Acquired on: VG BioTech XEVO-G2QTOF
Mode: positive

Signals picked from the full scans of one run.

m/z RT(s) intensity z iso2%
132.532 620 1.6e2 - -
140.997 620 2.0e2 - -
267.265 620 1.6e2 - -
186.976 620 2.2e2 - -
163.039 621 3.9e2 - -
90.508 621 3.7e2 - -
151.038 621 1.2e2 - -
114.017 621 1.8e2 - -
223.985 621 1.4e2 - -
224.160 621 1.3e2 - -
160.097 622 2.0e2 - -
184.990 622 3.4e2 - -
297.238 622 1.3e2 - -
95.043 622 1.1e2 - -
190.955 622 1.1e2 - -
110.019 622 2.8e2 - -
182.958 622 1.5e2 - -
132.530 622 1.4e2 - -
160.981 622 1.4e2 - -
153.128 622 1.4e2 - -
149.927 622 1.2e2 - -
147.932 622 1.1e2 - -
130.050 622 2.7e2 - -
140.989 622 1.9e2 - -
151.038 623 1.2e2 - -
190.959 623 1.5e2 - -
279.234 623 1.4e2 - -
102.032 623 1.1e2 - -
188.958 623 2.2e2 - -
91.008 623 1.6e2 - -
281.249 623 1.3e2 - -
182.962 624 2.8e2 - -
284.910 624 2.6e2 - -
176.091 624 2.2e2 - -
113.016 624 3.4e2 - -
180.006 624 1.3e2 - -
85.074 624 1.1e2 - -
128.107 624 1.5e2 - -
114.015 624 1.5e2 - -
94.045 625 2.2e2 - -
449.109 625 2.0e2 - -
195.992 625 2.0e2 - -
143.958 625 1.8e2 - -
297.247 625 1.5e2 - -
178.987 625 1.2e2 - -
186.981 625 3.8e2 - -
151.035 625 1.2e2 - -
148.060 625 2.9e2 - -
141.981 625 2.4e2 - -
427.385 626 1.7e2 - -
279.231 626 1.4e2 - -
223.985 626 3.6e2 - -
140.998 626 2.1e2 - -
110.018 626 1.5e2 - -
156.987 626 1.2e2 - -
301.215 627 2.9e2 - -
255.232 627 2.4e2 - -
131.531 627 1.6e2 - -
439.185 627 1.4e2 - -
91.500 627 1.3e2 - -
281.257 627 1.4e2 - -
255.212 627 3.4e2 - -
284.261 627 1.4e2 - -
648.220 627 1.1e2 - -
449.101 627 1.9e2 - -
160.981 629 1.2e2 - -
284.909 629 2.6e2 - -
130.048 629 2.4e2 - -
171.145 629 1.7e2 - -
301.221 629 1.1e2 - -
91.503 629 2.4e2 - -
267.273 629 2.2e2 - -
190.954 629 1.8e2 - -
156.989 629 1.8e2 - -
158.962 629 1.4e2 - -
102.127 629 1.3e2 - -
149.931 630 2.2e2 - -
138.053 630 1.3e2 - -
256.918 630 1.2e2 - -
163.039 630 3.9e2 - -
142.989 630 1.6e2 - -
160.985 630 1.2e2 - -
223.989 630 2.9e2 - -
449.120 631 1.9e2 - -
355.099 631 1.4e2 - -
147.931 631 1.6e2 - -
186.987 631 1.2e2 - -
283.275 631 2.1e2 - -
188.959 631 1.2e2 - -
284.264 632 2.2e2 - -
286.911 632 1.3e2 - -
130.050 632 2.4e2 - -
355.110 632 1.2e2 - -
141.981 632 2.4e2 - -
140.997 632 2.1e2 - -
132.529 632 1.3e2 - -
182.960 632 2.5e2 - -
267.266 632 2.1e2 - -
241.217 633 1.4e2 - -
178.994 633 1.2e2 - -
112.518 633 3.9e2 - -
131.534 633 3.3e2 - -
279.233 633 1.2e2 - -
149.025 633 1.4e2 - -
91.506 634 2.3e2 - -
141.988 634 1.6e2 - -
255.233 634 2.8e2 - -
381.077 634 1.7e2 - -
281.250 634 2.0e2 - -
160.982 634 1.3e2 - -
142.989 634 1.2e2 - -
176.094 634 1.1e2 - -
199.171 634 1.8e2 - -
147.929 634 1.5e2 - -
153.960 634 1.2e2 - -
355.100 634 1.1e2 - -
449.108 634 2.9e2 - -
178.989 634 1.8e2 - -
149.928 634 1.6e2 - -
141.984 635 2.3e2 - -
188.959 635 1.6e2 - -
223.988 636 3.9e2 - -
160.095 636 1.2e2 - -
111.115 636 1.2e2 - -
171.151 636 1.5e2 - -
176.092 637 1.3e2 - -
267.267 637 2.3e2 - -
158.963 637 1.2e2 - -
130.049 637 1.4e2 - -
110.021 639 2.9e2 - -
131.532 639 2.4e2 - -
224.166 639 1.6e2 - -
140.994 640 2.2e2 - -
147.933 640 1.4e2 - -
102.033 640 1.2e2 - -
223.984 640 3.8e2 - -
171.145 640 2.0e2 - -
267.270 640 3.7e2 - -
91.503 640 2.8e2 - -
190.958 640 1.8e2 - -
149.025 640 1.4e2 - -
110.019 640 1.2e2 - -
109.525 641 1.3e2 - -
284.910 641 3.1e2 - -
160.984 641 1.3e2 - -
85.075 641 1.2e2 - -
255.228 641 1.2e2 - -
223.988 641 3.3e2 - -
128.104 641 1.3e2 - -
149.933 641 1.3e2 - -
131.535 641 3.4e2 - -
141.978 641 1.6e2 - -
256.916 641 1.2e2 - -
141.984 642 2.9e2 - -
195.994 642 1.6e2 - -
143.959 642 1.4e2 - -
142.988 642 1.4e2 - -
186.981 642 3.7e2 - -
267.264 642 2.2e2 - -
101.070 642 2.0e2 - -
156.993 642 1.6e2 - -
91.500 643 1.5e2 - -
156.989 643 1.3e2 - -
91.503 644 3.2e2 - -
223.994 644 1.8e2 - -
114.015 644 1.6e2 - -
223.985 644 1.5e2 - -
171.143 644 1.2e2 - -
148.061 644 1.2e2 - -
142.118 645 1.7e2 - -
284.911 645 2.9e2 - -
255.233 645 2.3e2 - -
286.906 645 1.2e2 - -
163.040 646 1.7e2 - -
186.974 646 1.2e2 - -
284.271 646 1.2e2 - -
160.981 646 1.4e2 - -
186.978 647 1.7e2 - -
104.107 647 1.3e2 - -
113.018 647 1.9e2 - -
354.401 647 1.2e2 - -
110.023 647 2.5e2 - -
171.146 647 1.6e2 - -
284.916 648 1.9e2 - -
188.961 648 1.5e2 - -
149.024 648 1.5e2 - -
284.908 648 1.8e2 - -
459.314 649 1.3e2 - -
153.127 649 1.3e2 - -
445.291 649 1.3e2 - -
421.358 650 1.2e2 - -
381.075 650 2.3e2 - -
268.083 650 2.1e2 - -
281.257 650 1.5e2 - -
284.263 651 2.9e2 - -
269.244 651 1.1e2 - -
401.265 651 1.1e2 - -
363.314 651 3.7e2 - -
723.475 651 1.4e2 - -
241.223 652 2.1e2 - -
128.103 652 1.8e2 - -
614.502 652 1.3e2 - -
293.210 652 1.1e2 - -
635.432 652 1.5e2 - -
565.148 652 1.3e2 - -
381.083 652 2.7e2 - -
227.198 652 2.0e2 - -
369.235 652 1.8e2 - -
182.957 652 1.8e2 - -
369.220 652 1.5e2 - -
511.205 652 1.3e2 - -
223.209 652 1.3e2 - -
732.374 652 1.3e2 - -
121.064 652 1.3e2 - -
526.436 653 2.4e2 - -
482.404 653 2.0e2 - -
335.198 653 1.7e2 - -
251.050 653 1.6e2 - -
123.119 653 1.5e2 - -
450.115 653 1.4e2 - -
173.135 653 1.2e2 - -
265.251 653 3.4e2 - -
259.208 653 2.5e2 - -
163.039 653 2.2e2 - -
377.336 653 2.1e2 - -
97.100 653 1.5e2 - -
111.119 653 1.4e2 - -
131.533 653 1.2e2 - -
378.353 653 1.2e2 - -
445.124 653 2.3e2 - -
299.257 653 2.3e2 - -
767.500 653 1.9e2 - -
710.440 653 1.9e2 1 -
137.135 653 1.6e2 - -
95.086 653 1.6e2 - -
181.123 653 1.5e2 - -
501.097 653 1.2e2 - -
111.116 653 1.1e2 - -
482.411 654 3.3e2 - -
513.345 654 2.8e2 - -
466.412 654 2.6e2 - -
109.101 654 2.3e2 - -
321.221 654 2.2e2 - -
213.223 654 2.2e2 - -
282.278 654 2.2e2 - -
247.242 654 1.7e2 - -
269.253 654 1.5e2 - -
269.274 654 1.5e2 - -
715.208 654 1.5e2 - -
338.339 654 1.5e2 - -
202.177 654 1.2e2 - -
449.107 654 3.7e2 - -
227.201 654 1.9e2 - -
422.392 654 1.8e2 - -
123.117 654 1.8e2 - -
354.413 654 1.7e2 - -
394.360 654 1.6e2 - -
391.272 654 1.2e2 - -
415.277 654 3.8e2 - -
635.415 654 2.7e2 - -
658.510 654 2.3e2 - -
381.077 654 2.3e2 - -
268.079 654 1.8e2 - -
185.188 654 1.6e2 - -
614.478 654 1.5e2 - -
219.210 654 1.4e2 - -
269.241 654 1.2e2 - -
411.216 655 2.9e2 - -
679.432 655 1.8e2 - -
223.982 655 1.7e2 - -
184.129 655 1.5e2 - -
182.961 655 1.4e2 - -
285.266 655 1.4e2 - -
483.409 655 1.1e2 - -
235.209 655 2.5e2 - -
181.126 655 2.1e2 - -
518.351 655 2.1e2 - -
202.187 655 1.3e2 - -
89.508 655 1.1e2 - -
236.144 655 3.0e2 - -
614.493 655 2.1e2 - -
353.319 655 2.0e2 - -
526.419 655 1.9e2 - -
548.370 655 1.7e2 - -
381.072 655 1.7e2 - -
518.363 655 1.4e2 - -
204.140 655 1.3e2 - -
547.358 656 3.8e2 - -
240.161 656 3.4e2 - -
503.344 656 3.4e2 - -
526.436 656 2.8e2 - -
509.408 656 2.0e2 - -
109.103 656 1.9e2 - -
284.912 656 1.9e2 - -
195.121 656 1.7e2 - -
237.220 656 1.6e2 - -
635.424 656 3.5e2 - -
371.252 656 3.2e2 - -
615.413 656 2.1e2 - -
83.086 656 1.6e2 - -
280.239 656 1.6e2 - -
182.988 656 1.6e2 - -
723.467 656 1.5e2 - -
135.081 656 1.5e2 - -
167.108 656 1.3e2 - -
199.203 656 1.2e2 - -
570.466 657 2.9e2 1 -
293.207 657 2.8e2 - -
635.400 657 2.4e2 - -
381.244 657 2.1e2 - -
151.097 657 2.1e2 - -
422.372 657 1.5e2 - -
415.187 657 1.3e2 - -
241.216 659 2.9e2 - -
460.313 659 2.7e2 - -
438.390 659 2.5e2 - -
679.452 659 2.3e2 - -
279.091 659 2.3e2 - -
170.096 659 2.3e2 - -
100.074 659 2.2e2 - -
181.118 659 2.0e2 - -
811.521 659 1.3e2 - -
723.452 659 1.1e2 - -
549.166 659 2.7e2 - -
295.225 659 2.6e2 - -
285.275 659 2.3e2 - -
570.452 659 2.1e2 - -
191.962 659 1.3e2 - -
595.279 659 1.2e2 - -
187.127 660 3.5e2 - -
269.248 660 2.6e2 - -
335.195 660 2.4e2 - -
136.061 660 1.7e2 - -
267.228 660 1.3e2 - -
254.149 660 1.9e2 - -
184.981 660 1.2e2 - -
279.097 661 2.3e2 - -
343.228 661 2.1e2 - -
503.322 661 2.0e2 - -
711.366 661 2.0e2 - -
367.182 661 1.7e2 - -
184.135 662 2.7e2 - -
595.293 662 1.9e2 - -
235.134 662 1.6e2 - -
279.155 662 1.6e2 - -
309.205 662 1.4e2 - -
189.963 662 1.3e2 - -
459.331 662 1.2e2 - -
565.147 663 3.4e2 - -
563.190 663 2.9e2 - -
391.288 663 2.7e2 - -
377.324 663 2.3e2 - -
235.138 663 2.0e2 - -
365.163 663 1.6e2 - -
109.103 663 1.1e2 - -
136.022 664 2.9e2 - -
282.251 664 2.8e2 - -
158.153 664 1.7e2 - -
151.094 664 1.5e2 - -
112.088 664 1.4e2 - -
353.211 664 1.4e2 - -
125.096 664 1.1e2 - -
611.319 664 3.4e2 - -
112.085 667 2.6e2 - -
544.216 667 1.4e2 - -
289.148 667 1.3e2 - -
351.195 667 1.1e2 - -
281.253 667 3.9e2 - -
207.161 667 3.5e2 - -
620.263 667 3.2e2 - -
170.090 667 1.8e2 - -
577.207 667 1.6e2 - -
349.172 667 1.4e2 - -
767.484 667 1.3e2 - -
363.155 667 1.3e2 - -
354.408 668 2.4e2 - -
391.279 668 1.7e2 - -
88.076 668 1.5e2 - -
103.956 668 1.5e2 - -
349.186 668 1.3e2 - -
90.505 668 1.2e2 - -
170.097 669 2.4e2 - -
158.118 669 1.8e2 - -
397.163 669 1.6e2 - -
191.962 669 1.4e2 - -
547.372 669 1.2e2 - -
293.209 670 2.5e2 - -
236.139 670 2.3e2 - -
225.171 670 2.0e2 - -
189.959 670 1.7e2 - -
241.166 670 1.4e2 - -
592.281 670 3.1e2 - -
245.117 670 3.0e2 - -
200.163 670 2.6e2 - -
184.130 670 2.3e2 - -
102.076 670 1.4e2 - -
60.044 670 1.3e2 - -
182.986 670 1.2e2 - -
226.180 671 2.6e2 - -
284.908 671 1.3e2 - -
